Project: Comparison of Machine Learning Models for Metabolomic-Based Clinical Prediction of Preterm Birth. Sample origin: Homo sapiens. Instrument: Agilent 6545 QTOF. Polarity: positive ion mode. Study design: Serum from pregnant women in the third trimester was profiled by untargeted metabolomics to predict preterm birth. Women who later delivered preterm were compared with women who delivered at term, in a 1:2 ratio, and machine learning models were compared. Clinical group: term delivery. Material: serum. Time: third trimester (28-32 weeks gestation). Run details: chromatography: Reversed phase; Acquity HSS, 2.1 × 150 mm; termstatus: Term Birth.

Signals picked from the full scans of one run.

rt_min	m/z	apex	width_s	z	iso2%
6.72	248.128	9.7e2	3	-	-
6.72	375.234	2.7e3	6	-	-
6.72	535.307	5.5e2	14	-	-
6.72	271.115	5.2e2	5	-	-
6.73	697.433	2.4e3	8	1	-
6.73	360.211	2.1e3	9	-	-
6.74	376.238	5.1e2	7	-	-
6.74	263.161	3.5e3	3	1	-
6.74	307.151	6.9e2	27	-	-
6.74	142.976	5.5e2	55	-	-
6.74	297.144	5.1e2	6	-	-
6.75	208.133	1.9e3	3	-	-
6.75	215.104	5.1e2	5	-	-
6.76	301.162	1.1e3	4	-	-
6.76	253.140	1.2e3	8	-	-
6.77	269.172	1.5e3	4	-	-
6.77	148.562	7.0e2	3	-	-
6.77	177.089	6.6e2	4	-	-
6.78	382.224	2.8e3	9	2	-
6.78	741.458	1.2e3	9	-	-
6.78	261.109	9.9e2	4	-	-
6.78	579.333	6.8e2	10	-	-
6.78	393.246	6.2e2	7	-	-
6.78	371.233	6.2e2	8	-	-
6.78	419.260	1.4e3	7	1	-
6.79	257.171	2.5e3	5	1	-
6.79	237.109	2.3e3	5	-	-
6.79	623.360	7.0e2	11	-	-
6.79	226.973	6.8e2	3	-	-
6.80	329.192	2.6e3	6	1	-
6.80	334.237	1.8e3	3	1	-
6.80	274.183	8.9e2	3	-	-
6.80	123.080	8.7e2	13	-	-
6.80	785.484	7.3e2	8	1	-
6.80	401.759	5.2e2	11	-	-
6.81	404.237	3.0e3	9	2	-
6.81	193.120	1.4e3	4	-	-
6.81	183.101	1.2e3	13	-	-
6.81	251.125	1.3e3	8	-	-
6.81	263.125	1.3e3	16	-	-
6.81	667.385	6.3e2	10	-	-
6.81	205.083	5.6e2	11	-	-
6.82	126.549	9.5e2	4	-	-
6.82	345.188	8.9e2	5	-	-
6.82	431.260	5.6e2	9	-	-
6.82	210.146	1.7e3	4	-	-
6.82	249.145	1.1e3	4	-	-
6.83	217.081	9.2e2	4	-	-
6.83	188.164	8.2e2	4	-	-
6.84	426.752	9.6e2	9	2	-
6.84	191.106	5.4e2	4	-	-
6.84	423.773	5.2e2	9	-	-
6.84	247.154	6.4e2	2	-	-
6.85	265.141	1.2e3	7	-	-
6.85	475.286	6.0e2	8	-	-
6.85	229.143	5.2e2	8	-	-
6.86	426.250	2.6e3	9	-	-
6.86	448.264	1.9e3	9	2	-
6.86	585.269	1.5e3	4	1	-
6.86	463.286	8.5e2	6	-	-
6.86	219.175	7.2e2	4	-	-
6.87	470.277	1.8e3	9	2	-
6.88	347.159	6.2e2	3	-	-
6.89	205.119	2.1e3	4	-	-
6.89	389.213	1.2e3	6	-	-
6.89	445.785	5.7e2	10	2	-
6.89	315.177	1.3e3	4	-	-
6.89	264.157	9.4e2	4	-	-
6.89	519.312	5.1e2	11	-	-
6.90	68.993	1.8e3	76	-	-
6.90	492.290	1.3e3	9	2	-
6.90	373.219	1.3e3	7	-	-
6.91	301.198	1.2e3	6	-	-
6.91	259.053	6.7e2	3	-	-
6.92	195.138	2.4e3	6	-	-
6.92	271.151	9.8e2	5	-	-
6.92	323.146	6.7e2	9	-	-
6.92	563.339	5.5e2	10	-	-
6.92	230.175	1.2e3	5	-	-
6.92	171.101	9.6e2	3	-	-
6.92	514.303	9.4e2	9	2	-
6.92	267.157	7.7e2	3	-	-
6.92	215.104	6.9e2	3	-	-
6.93	125.096	2.9e3	3	-	-
6.93	142.056	2.2e3	4	-	-
6.93	157.122	2.1e3	4	-	-
6.93	132.549	1.7e3	4	-	-
6.93	287.080	1.5e3	4	-	-
6.93	212.019	1.4e3	4	-	-
6.93	471.193	1.2e3	2	-	-
6.93	153.091	1.2e3	4	-	-
6.93	302.044	1.1e3	4	-	-
6.93	459.165	1.1e3	2	-	-
6.93	282.101	9.4e2	4	-	-
6.93	465.176	7.8e2	3	-	-
6.93	107.086	7.7e2	4	-	-
6.93	411.227	7.0e2	10	2	-
6.93	162.068	6.2e2	5	-	-
6.93	298.073	2.6e3	3	1	-
6.93	289.141	1.0e3	5	-	-
6.93	458.159	9.2e2	2	-	-
6.93	135.080	7.3e2	4	-	-
6.93	167.065	7.1e2	4	-	-
6.94	244.191	2.7e3	3	1	-
6.94	257.047	9.2e2	4	-	-
6.94	149.541	8.4e2	4	-	-
6.94	274.049	7.2e2	4	-	-
6.94	259.085	7.2e2	6	-	-
6.94	226.180	3.3e3	4	1	-
6.95	417.244	8.5e2	8	-	-
6.95	295.151	3.6e3	5	1	-
6.95	223.094	1.9e3	4	1	-
6.95	241.119	8.1e2	4	-	-
6.96	213.147	3.6e3	4	1	-
6.96	433.240	8.1e2	9	-	-
6.97	455.253	5.8e2	9	-	-
6.97	355.208	1.7e3	4	1	-
6.97	279.039	1.5e3	4	-	-
6.97	158.154	8.7e2	4	-	-
6.98	299.109	1.8e3	3	-	-
6.98	251.162	7.4e2	14	-	-
6.98	536.315	6.7e2	9	2	-
6.99	313.161	1.4e3	3	-	-
6.99	477.266	6.0e2	9	-	-
6.99	328.247	1.5e3	4	-	-
6.99	195.149	1.3e3	7	-	-
6.99	193.120	9.7e2	4	-	-
6.99	359.203	6.2e2	10	-	-
7.00	265.104	9.8e2	4	-	-
7.01	195.099	7.7e2	4	-	-
7.02	461.271	6.3e2	9	-	-
7.03	142.976	6.0e2	14	-	-
7.03	209.151	5.8e2	6	-	-
7.03	253.140	1.4e3	4	-	-
7.05	70.012	1.4e3	64	-	-
7.05	383.203	6.1e2	7	-	-
7.05	233.115	1.4e3	5	-	-
7.06	261.109	1.3e3	4	-	-
7.06	313.197	6.6e2	4	-	-
7.06	209.115	5.3e2	9	-	-
7.07	535.344	1.8e3	10	-	-
7.07	236.162	1.7e3	9	-	-
7.07	491.317	9.6e2	9	-	-
7.07	321.166	5.5e2	13	-	-
7.08	292.153	1.9e3	4	-	-
7.08	88.509	7.0e2	14	-	-
7.08	624.399	8.3e2	9	-	-
7.09	579.370	2.5e3	10	1	-
7.09	101.949	6.6e2	59	-	-
7.09	291.120	6.0e2	5	-	-
7.10	253.104	1.6e3	4	-	-
7.10	279.156	3.7e3	5	1	-
7.10	251.125	2.5e3	5	1	-
7.10	125.986	1.9e3	60	-	-
7.10	123.080	5.3e2	7	-	-
7.11	623.396	3.2e3	9	-	-
7.11	285.203	8.2e2	4	-	-
7.11	381.187	5.6e2	10	-	-
7.12	667.422	3.5e3	8	1	-
7.12	253.177	9.0e2	4	-	-
7.12	91.007	6.4e2	24	-	-
7.13	255.156	8.2e2	4	-	-
7.13	585.269	2.3e3	4	1	-
7.13	367.219	2.0e3	7	2	-
7.13	279.120	5.4e2	4	-	-
7.14	490.297	9.3e2	6	-	-
7.14	400.254	5.5e2	11	2	-
7.14	389.232	3.0e3	7	2	-
7.14	263.125	1.2e3	3	-	-
7.14	712.451	7.7e2	9	-	-
7.14	408.767	7.3e2	9	-	-
7.15	411.245	3.1e3	10	2	-
7.15	433.259	3.1e3	9	1	-
7.15	422.267	6.2e2	11	-	-
7.15	142.041	6.1e2	3	-	-
7.15	89.008	5.6e2	64	-	-
7.16	711.448	2.4e3	9	-	-
7.16	292.188	8.6e2	3	-	-
7.16	270.206	5.1e2	4	-	-
7.16	455.271	2.5e3	11	1	-
7.16	205.120	2.2e3	3	-	-
7.16	163.075	2.0e3	3	-	-
7.16	755.474	1.7e3	9	-	-
7.16	145.064	7.5e2	3	-	-
7.16	455.224	6.9e2	5	-	-
7.16	430.780	5.9e2	12	-	-
7.16	117.069	5.2e2	4	-	-
7.17	238.104	6.0e2	2	-	-
7.18	203.094	7.5e2	6	-	-
7.18	382.144	2.3e3	4	-	-
7.18	107.085	8.7e2	4	-	-
7.18	284.057	6.8e2	5	-	-
7.18	153.091	6.8e2	3	-	-
7.18	143.107	6.4e2	4	-	-
7.18	369.123	6.4e2	4	-	-
7.18	756.477	5.7e2	8	-	-
7.18	444.280	5.4e2	9	-	-
7.19	615.308	3.7e3	2	1	-
7.19	602.275	3.7e3	2	-	-
7.19	185.570	3.5e3	4	2	-
7.19	125.096	3.0e3	4	-	-
7.19	889.485	2.9e3	2	1	-
7.19	328.096	2.9e3	4	-	-
7.19	609.292	2.1e3	3	1	-
7.19	292.211	1.7e3	4	-	-
7.19	221.154	1.7e3	3	-	-
7.19	920.414	1.0e3	2	1	-
7.19	370.129	9.8e2	4	-	-
7.19	625.262	8.8e2	3	-	-
7.19	843.526	7.0e2	7	-	-
7.19	259.062	6.2e2	4	-	-
7.19	678.303	5.9e2	3	-	-
7.19	91.054	5.9e2	4	-	-
7.19	905.449	5.8e2	2	-	-
7.19	501.235	5.5e2	3	-	-
7.19	268.085	5.3e2	4	-	-
7.19	799.500	9.5e2	8	1	-
7.19	867.502	8.9e2	2	1	-
7.19	883.467	7.9e2	2	-	-
7.19	355.125	7.0e2	5	-	-
7.19	189.112	5.9e2	4	-	-
7.20	158.154	1.3e3	4	-	-
7.20	373.218	9.6e2	7	-	-
7.20	477.786	9.2e2	11	2	-
7.20	165.056	9.1e2	5	-	-
7.20	169.594	7.7e2	5	-	-
7.20	381.118	5.9e2	6	-	-
7.20	179.580	5.7e2	4	-	-
7.20	376.126	6.7e2	5	-	-
7.21	254.247	2.4e3	4	1	-
7.21	301.198	1.9e3	12	1	-
7.21	474.806	6.9e2	12	-	-
7.21	452.794	6.7e2	9	-	-
7.21	535.286	2.8e3	4	1	-
7.21	300.198	1.4e3	3	-	-
7.21	626.352	1.3e3	4	1	-
7.21	648.334	8.3e2	4	-	-
7.22	277.119	2.0e3	3	2	-
7.22	499.297	1.8e3	9	2	-
7.22	353.193	1.1e3	4	-	-
7.22	433.760	1.1e3	11	-	-
7.22	138.549	8.1e2	3	-	-
7.22	553.231	8.0e2	3	-	-
7.22	559.248	5.5e2	3	-	-
7.23	477.285	2.2e3	9	-	-
7.23	160.544	1.5e3	3	-	-
7.23	488.301	1.2e3	4	-	-
7.23	285.166	7.9e2	5	-	-
7.23	285.071	7.9e2	4	-	-
7.24	455.773	1.3e3	11	-	-
7.24	466.311	9.5e2	4	1	-
7.24	241.107	7.2e2	3	-	-
7.24	521.311	1.4e3	9	2	-
7.24	369.187	1.1e3	7	-	-
7.24	263.088	9.1e2	4	-	-
7.25	261.145	8.0e2	8	-	-
7.25	496.820	5.4e2	10	-	-
7.25	263.123	9.8e2	5	-	-
7.26	266.146	3.2e3	3	2	-
7.26	127.112	1.2e3	4	-	-
7.26	249.107	1.1e3	3	-	-
7.26	170.083	1.0e3	3	-	-
7.26	531.283	6.5e2	3	-	-
7.26	369.224	5.7e2	4	-	-
7.26	238.133	2.8e3	3	2	-
7.26	188.001	1.6e3	4	-	-
7.26	219.159	1.5e3	4	-	-
7.26	543.323	1.1e3	9	2	-
7.26	150.072	6.1e2	4	-	-
7.26	217.120	5.8e2	4	-	-
7.27	303.111	2.7e3	4	1	-
7.27	131.001	1.4e3	4	-	-
7.27	241.140	1.2e3	6	-	-
7.27	291.156	1.0e3	8	-	-
7.27	330.263	8.1e2	4	-	-
7.27	320.100	7.6e2	4	-	-
7.27	313.097	6.8e2	5	-	-
7.27	172.028	5.3e2	3	-	-
7.27	327.140	1.2e3	5	-	-
7.28	565.337	8.5e2	9	2	-
7.28	418.234	7.5e2	9	2	-
7.29	209.114	3.5e3	3	1	-
7.29	587.349	6.0e2	8	2	-
7.29	396.220	7.0e2	7	-	-
7.30	367.187	1.8e3	4	-	-
7.30	390.253	8.3e2	11	-	-
7.30	445.276	9.5e2	6	-	-
7.31	321.166	1.2e3	5	-	-
7.31	462.261	6.6e2	10	2	-
7.31	484.274	5.8e2	10	-	-
7.31	428.320	5.3e2	9	-	-
7.31	265.177	1.7e3	9	-	-
7.31	219.173	6.5e2	2	-	-
7.32	433.275	3.5e3	10	1	-
7.32	325.161	5.8e2	8	-	-
7.32	506.287	5.3e2	10	-	-
7.32	440.247	8.3e2	9	-	-
7.32	267.156	6.6e2	18	-	-
7.33	301.117	1.8e3	4	1	-
7.33	323.099	1.0e3	3	-	-
7.34	477.301	2.2e3	10	1	-
7.34	101.949	6.2e2	9	-	-
7.35	213.146	2.9e3	4	1	-
7.35	167.143	7.9e2	5	-	-
7.35	185.154	7.8e2	5	-	-
7.35	351.177	1.1e3	4	-	-
7.36	521.327	1.5e3	11	1	-
7.36	163.075	7.2e2	5	-	-
7.36	142.976	5.5e2	10	-	-
7.36	247.093	9.4e2	4	-	-
7.36	281.114	6.3e2	4	-	-
7.37	239.127	8.1e2	4	-	-
7.37	243.055	1.0e3	4	-	-
7.38	565.353	7.7e2	12	-	-
7.38	226.052	6.3e2	3	-	-
7.38	89.008	5.3e2	14	-	-
7.39	296.256	1.2e3	2	-	-
7.39	205.143	8.3e2	3	-	-
7.39	239.104	8.2e2	4	-	-
7.40	158.154	6.1e2	4	-	-
7.40	365.192	6.2e2	10	-	-
7.41	87.044	5.3e2	3	-	-
7.41	563.245	1.4e3	4	1	-
7.41	441.208	9.7e2	6	-	-
7.42	237.109	1.2e3	5	-	-
7.42	299.146	7.1e2	6	-	-
7.42	397.183	1.1e3	4	-	-
7.42	107.966	7.4e2	6	-	-
7.42	163.112	7.4e2	5	-	-
7.42	112.991	7.1e2	6	-	-
7.42	577.354	5.2e2	10	-	-
7.43	355.194	1.7e3	3	2	-
7.43	109.101	1.2e3	5	-	-
7.43	172.028	1.1e3	6	-	-
7.43	248.118	7.0e2	3	-	-
7.43	131.929	6.1e2	37	-	-
7.43	342.263	2.0e3	4	1	-
7.43	319.083	2.0e3	4	-	-
7.43	309.128	1.8e3	5	-	-
7.43	263.123	1.5e3	6	-	-
7.43	371.098	1.4e3	3	-	-
7.43	57.069	1.4e3	5	-	-
7.43	230.144	1.4e3	4	2	-
7.43	339.218	1.4e3	3	2	-
7.43	240.129	1.3e3	3	-	-
7.43	145.122	6.6e2	4	-	-
7.43	257.106	6.3e2	5	-	-
7.43	356.194	5.3e2	3	-	-
7.43	259.135	5.2e2	3	-	-
7.44	511.233	2.3e3	3	1	30
7.44	459.292	1.8e3	4	-	-
7.44	247.122	1.7e3	3	-	-
7.44	275.117	1.6e3	3	-	-
7.44	365.125	1.5e3	3	-	-
7.44	461.268	1.4e3	3	-	-
7.44	349.204	1.1e3	3	2	-
7.44	388.088	7.6e2	4	-	-
7.44	245.620	7.5e2	3	-	-
7.44	475.257	7.4e2	3	-	-
7.44	349.156	7.2e2	4	-	-
7.44	512.203	6.0e2	3	-	-
7.44	373.664	5.6e2	3	-	-
7.44	301.284	5.4e2	5	-	-
7.45	320.101	3.4e3	5	1	-
7.45	150.072	2.5e3	7	2	-
7.45	170.083	2.4e3	6	-	-
7.45	481.274	1.0e3	3	-	-
7.45	230.248	1.0e3	6	-	-
7.45	313.097	8.9e2	6	-	-
7.45	469.240	8.3e2	3	-	-
7.45	325.093	7.5e2	4	-	-
7.45	366.182	6.6e2	3	-	-
7.45	247.620	5.3e2	3	-	-
7.45	251.125	2.5e3	6	-	-
7.45	374.166	6.7e2	4	-	-
7.46	309.166	1.5e3	9	-	-
7.46	353.192	1.1e3	6	1	-
7.46	281.134	1.0e3	7	-	-
7.46	295.187	7.6e2	9	-	-
7.46	299.182	7.2e2	7	-	-
7.46	318.075	1.4e3	6	-	-
7.46	175.080	1.0e3	7	-	-
7.47	293.172	2.2e3	8	1	-
7.47	289.141	1.8e3	3	1	-
7.47	245.116	1.2e3	4	-	-
7.47	313.197	8.4e2	6	-	-
7.47	307.151	8.0e2	10	-	-
7.47	369.224	1.7e3	3	1	-
7.47	279.156	1.6e3	5	1	-
7.47	170.584	5.2e2	5	-	-
7.48	290.268	1.3e3	4	-	-
7.48	387.234	1.2e3	8	-	-
7.48	385.182	7.6e2	7	-	-
7.49	293.136	1.3e3	5	-	-
7.50	249.146	9.9e2	12	-	-
7.50	315.177	1.3e3	5	-	-
7.50	259.132	5.8e2	1	-	-
7.51	359.203	1.3e3	6	1	-
7.51	343.208	1.3e3	8	1	-
7.51	311.146	9.8e2	9	-	-
